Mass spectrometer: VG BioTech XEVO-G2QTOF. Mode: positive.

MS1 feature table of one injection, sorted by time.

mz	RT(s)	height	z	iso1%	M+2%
592.299	268	2.5e2	-	-	-
416.259	268	1.4e2	-	-	-
287.059	268	1.4e2	-	-	-
128.953	269	2.2e2	-	-	-
851.293	269	1.5e2	-	-	-
812.354	269	1.3e2	-	-	-
184.979	269	1.2e2	-	-	-
137.096	269	3.4e2	-	-	-
149.931	269	1.4e2	-	-	-
173.131	269	2.0e2	-	-	-
711.279	269	1.8e2	-	-	-
169.977	270	3.7e2	-	-	-
812.380	270	1.8e2	-	-	-
163.043	270	1.8e2	-	-	-
835.293	270	1.6e2	-	-	-
409.160	270	3.8e2	-	-	-
416.268	270	2.7e2	-	-	-
169.092	270	1.2e2	-	-	-
233.124	270	1.9e2	-	-	-
163.111	270	1.4e2	-	-	-
449.114	270	1.3e2	-	-	-
449.094	270	1.3e2	-	-	-
175.147	270	3.9e2	-	-	-
594.310	270	2.3e2	-	-	-
595.391	270	2.0e2	-	-	-
233.113	270	1.7e2	-	-	-
269.139	271	2.1e2	-	-	-
226.600	271	2.2e2	-	-	-
469.141	271	2.1e2	-	-	-
163.037	271	1.7e2	-	-	-
721.346	271	1.5e2	-	-	-
412.172	271	1.3e2	-	-	-
176.149	271	1.2e2	-	-	-
109.101	272	2.7e2	-	-	-
194.156	272	1.5e2	-	-	-
418.280	272	3.5e2	-	-	-
251.130	273	2.8e2	-	-	-
395.202	273	1.2e2	-	-	-
413.181	273	1.4e2	-	-	-
551.221	273	1.7e2	-	-	-
